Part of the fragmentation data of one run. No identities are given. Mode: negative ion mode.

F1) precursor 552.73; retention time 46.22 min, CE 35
310.76 / 194
422.00 / 293
462.77 / 269
484.88 / 275
507.07 / 1000
517.42 / 318
522.26 / 394
527.86 / 196
538.80 / 177
552.66 / 220

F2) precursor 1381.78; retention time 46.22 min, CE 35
1249.22 / 1000
1351.43 / 856

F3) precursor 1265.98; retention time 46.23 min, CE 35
1106.20 / 1000
1223.61 / 477
1257.18 / 73

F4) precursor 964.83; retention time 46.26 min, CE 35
837.79 / 466
874.30 / 174
880.10 / 610
883.50 / 209
920.79 / 239
955.91 / 498
964.78 / 1000

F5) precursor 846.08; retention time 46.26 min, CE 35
425.15 / 640
646.66 / 122
714.14 / 738
754.09 / 311
791.59 / 302
799.71 / 113
800.41 / 382
820.08 / 308
827.72 / 1000
828.50 / 205

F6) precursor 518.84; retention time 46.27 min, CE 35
430.96 / 297
434.29 / 154
450.99 / 384
474.34 / 291
474.96 / 234
482.03 / 250
489.97 / 277
500.99 / 1000
509.78 / 438
518.72 / 170

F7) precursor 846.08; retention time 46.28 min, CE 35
740.80 / 135
790.65 / 653
801.67 / 513
811.31 / 659
817.98 / 1000
820.10 / 725
829.17 / 538
838.02 / 532

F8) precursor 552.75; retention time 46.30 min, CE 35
270.97 / 71
381.67 / 151
409.00 / 42
495.79 / 158
506.85 / 432
526.42 / 109
532.53 / 82
534.83 / 370
538.25 / 253
543.80 / 1000

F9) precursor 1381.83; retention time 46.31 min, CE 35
1277.79 / 162
1290.29 / 298
1324.68 / 734
1381.72 / 1000

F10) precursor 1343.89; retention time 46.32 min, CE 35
1326.17 / 1000

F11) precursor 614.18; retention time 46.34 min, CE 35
314.07 / 132
393.84 / 116
499.25 / 89
500.36 / 69
545.84 / 130
552.79 / 177
558.58 / 170
595.74 / 1000
596.47 / 171
600.16 / 158

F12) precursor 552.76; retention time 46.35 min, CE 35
205.11 / 215
338.74 / 185
426.10 / 502
464.01 / 1000
467.26 / 245
485.10 / 385
506.87 / 281
529.80 / 724
534.92 / 173
552.96 / 203

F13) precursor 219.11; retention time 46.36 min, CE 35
201.09 / 1000
201.87 / 68

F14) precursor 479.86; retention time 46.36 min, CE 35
343.00 / 111
370.50 / 130
419.36 / 140
433.67 / 1000
434.37 / 303
436.09 / 173
457.50 / 124
461.41 / 469
462.02 / 450
464.83 / 242

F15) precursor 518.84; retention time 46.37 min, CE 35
369.98 / 240
407.23 / 252
422.51 / 288
472.55 / 1000
482.42 / 601
483.51 / 294
501.02 / 551
502.50 / 278
509.16 / 418
509.89 / 351

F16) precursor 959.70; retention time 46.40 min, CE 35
923.57 / 262
941.87 / 453
950.67 / 731
959.71 / 1000

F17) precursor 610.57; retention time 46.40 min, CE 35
387.13 / 302
481.73 / 319
521.03 / 313
547.76 / 466
551.71 / 279
567.01 / 317
575.18 / 1000
581.80 / 686
588.87 / 460
592.00 / 957

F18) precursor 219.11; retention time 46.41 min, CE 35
175.03 / 45
201.12 / 1000
201.92 / 46

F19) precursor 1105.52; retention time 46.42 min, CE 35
1086.09 / 1000

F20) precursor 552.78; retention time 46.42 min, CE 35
456.26 / 683
491.58 / 536
492.97 / 278
506.18 / 297
507.30 / 479
509.16 / 463
529.44 / 272
535.02 / 1000
544.50 / 289
552.74 / 629

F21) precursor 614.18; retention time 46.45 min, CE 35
492.58 / 165
495.15 / 214
558.31 / 194
560.05 / 147
567.93 / 305
569.83 / 219
585.97 / 744
596.13 / 188
596.89 / 1000
604.96 / 330

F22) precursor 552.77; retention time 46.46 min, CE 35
261.17 / 171
456.15 / 239
463.09 / 358
490.88 / 218
505.83 / 471
511.97 / 161
525.06 / 171
534.49 / 1000
543.69 / 650
552.71 / 487

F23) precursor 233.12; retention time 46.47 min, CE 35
188.91 / 52
215.18 / 1000
217.05 / 30
233.27 / 30

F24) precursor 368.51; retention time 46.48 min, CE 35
219.90 / 359
272.00 / 648
279.86 / 187
322.05 / 1000
324.08 / 133
330.08 / 205
332.29 / 308
333.05 / 130
350.16 / 502
351.18 / 499

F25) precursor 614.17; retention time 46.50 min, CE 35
509.93 / 405
529.70 / 385
555.92 / 540
568.00 / 663
591.48 / 453
596.20 / 1000
599.34 / 365
604.65 / 808
605.41 / 581
606.28 / 936

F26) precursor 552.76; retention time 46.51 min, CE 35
393.19 / 206
481.08 / 192
484.85 / 481
506.16 / 393
508.81 / 748
514.04 / 178
526.04 / 383
533.98 / 1000
534.67 / 592
552.72 / 272

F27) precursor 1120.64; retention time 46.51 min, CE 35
1057.08 / 871
1120.47 / 1000

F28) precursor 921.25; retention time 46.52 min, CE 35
846.95 / 561
848.32 / 648
849.61 / 541
853.54 / 733
877.20 / 661
902.85 / 1000

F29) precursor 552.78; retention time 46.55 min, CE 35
275.03 / 210
409.80 / 697
464.95 / 223
489.29 / 611
491.42 / 197
507.17 / 1000
516.99 / 344
533.97 / 194
538.85 / 311
552.73 / 483

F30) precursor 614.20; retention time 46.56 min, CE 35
484.97 / 160
526.62 / 287
529.94 / 328
552.50 / 134
560.29 / 343
567.97 / 411
570.43 / 479
577.94 / 224
596.45 / 1000
597.20 / 452

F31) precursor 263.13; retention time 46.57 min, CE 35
151.17 / 61
185.22 / 47
201.08 / 243
206.12 / 41
219.06 / 287
227.09 / 81
245.17 / 1000

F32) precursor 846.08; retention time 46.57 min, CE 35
266.15 / 353
802.97 / 1000
842.26 / 950

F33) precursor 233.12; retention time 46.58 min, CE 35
215.12 / 1000
217.10 / 48

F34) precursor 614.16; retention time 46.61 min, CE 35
398.33 / 217
527.87 / 119
549.62 / 316
567.84 / 569
569.12 / 254
570.06 / 395
575.77 / 474
578.16 / 494
595.71 / 1000
597.04 / 257

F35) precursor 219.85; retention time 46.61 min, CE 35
201.09 / 1000
201.97 / 328

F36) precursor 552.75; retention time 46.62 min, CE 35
330.09 / 196
456.47 / 367
480.85 / 330
483.95 / 280
507.22 / 248
510.27 / 236
517.15 / 662
535.02 / 1000
544.55 / 324
552.59 / 500

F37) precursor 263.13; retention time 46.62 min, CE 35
185.10 / 78
201.22 / 219
217.01 / 35
219.04 / 382
227.02 / 33
245.13 / 1000

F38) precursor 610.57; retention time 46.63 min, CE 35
302.30 / 175
408.24 / 281
434.06 / 257
518.80 / 236
564.03 / 1000
571.66 / 183
592.54 / 618
593.20 / 491
600.95 / 235
602.09 / 512

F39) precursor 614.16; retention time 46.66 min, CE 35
297.32 / 286
426.97 / 331
546.28 / 191
581.15 / 518
586.35 / 205
592.31 / 346
595.97 / 1000
597.20 / 275
604.46 / 524
614.29 / 768

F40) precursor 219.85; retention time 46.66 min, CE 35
201.07 / 1000
202.01 / 370

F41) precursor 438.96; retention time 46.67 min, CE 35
238.85 / 47
331.06 / 1000
342.06 / 47
393.07 / 256
395.61 / 52
400.51 / 46
418.14 / 58
420.57 / 51

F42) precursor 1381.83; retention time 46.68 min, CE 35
1373.28 / 1000

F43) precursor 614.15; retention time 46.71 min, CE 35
231.29 / 363
402.42 / 903
517.99 / 539
545.79 / 311
552.86 / 518
569.08 / 1000
570.12 / 421
586.69 / 289
591.42 / 601
598.61 / 533

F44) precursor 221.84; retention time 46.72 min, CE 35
154.09 / 38
175.10 / 34
177.48 / 80
178.10 / 59
185.96 / 34
203.14 / 439
203.85 / 1000
221.86 / 99

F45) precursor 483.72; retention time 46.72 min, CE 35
362.79 / 275
369.39 / 227
393.12 / 286
421.15 / 232
437.31 / 591
445.99 / 241
448.12 / 291
460.49 / 504
465.81 / 1000
483.52 / 596

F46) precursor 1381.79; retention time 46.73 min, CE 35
1035.86 / 247
1381.75 / 1000

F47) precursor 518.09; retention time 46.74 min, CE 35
356.65 / 149
357.51 / 117
379.21 / 155
446.39 / 111
456.87 / 105
472.02 / 180
472.85 / 391
473.92 / 291
482.12 / 196
499.86 / 1000

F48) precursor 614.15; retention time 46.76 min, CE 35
426.87 / 349
429.29 / 177
480.94 / 151
511.87 / 178
517.96 / 619
539.96 / 226
546.07 / 198
552.64 / 345
595.41 / 1000
596.19 / 259

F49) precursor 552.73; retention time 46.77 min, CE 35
222.06 / 281
413.04 / 459
423.17 / 436
469.15 / 247
484.92 / 568
505.48 / 1000
506.99 / 842
529.42 / 862
534.84 / 217
543.92 / 690

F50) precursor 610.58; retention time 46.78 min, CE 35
302.10 / 556
497.02 / 419
502.09 / 509
514.84 / 513
541.83 / 467
563.82 / 954
573.16 / 469
574.90 / 516
590.34 / 821
591.83 / 1000

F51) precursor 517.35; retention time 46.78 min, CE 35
196.74 / 446
426.29 / 164
434.03 / 169
449.05 / 153
471.13 / 1000
480.83 / 727
486.68 / 164
498.69 / 337
499.90 / 358
508.50 / 166

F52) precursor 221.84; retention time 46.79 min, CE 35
96.97 / 32
147.94 / 43
176.01 / 49
177.27 / 62
191.05 / 84
203.05 / 606
203.94 / 1000
205.12 / 168
221.90 / 172

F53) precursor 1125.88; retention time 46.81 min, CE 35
907.73 / 173
999.96 / 224
1085.08 / 1000
1118.65 / 221

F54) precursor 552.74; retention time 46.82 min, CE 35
456.26 / 208
457.31 / 151
469.08 / 142
484.22 / 129
484.91 / 308
489.46 / 301
500.02 / 343
506.57 / 716
509.16 / 121
534.67 / 1000

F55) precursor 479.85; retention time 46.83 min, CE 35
363.48 / 394
394.07 / 278
433.33 / 1000
434.30 / 720
444.72 / 433
458.85 / 198
459.88 / 311
461.40 / 583
462.18 / 717
465.20 / 262

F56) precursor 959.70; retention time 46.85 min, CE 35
804.66 / 124
839.43 / 506
872.11 / 308
923.35 / 1000
942.10 / 153

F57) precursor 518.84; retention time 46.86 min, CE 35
423.52 / 239
455.07 / 631
472.22 / 406
482.05 / 582
483.13 / 562
485.40 / 325
501.02 / 1000
509.39 / 345
511.49 / 539
519.17 / 270

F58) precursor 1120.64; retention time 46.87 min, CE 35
948.58 / 144
1068.13 / 1000
1073.81 / 547
1097.96 / 819

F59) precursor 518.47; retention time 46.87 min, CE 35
455.26 / 453
456.36 / 674
471.88 / 1000
473.94 / 257
482.16 / 919
487.92 / 332
499.09 / 275
500.08 / 767
500.77 / 829
508.79 / 263

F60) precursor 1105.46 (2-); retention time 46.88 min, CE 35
720.05 / 230
885.57 / 155
977.52 / 614
1014.73 / 256
1074.94 / 155
1085.53 / 716
1086.21 / 1000
1105.26 / 452
1124.19 / 216

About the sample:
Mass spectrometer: LTQ-FT (Thermo Fisher Scientific)
Run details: blank or medium control
Project: LC-MS analysis of parsley
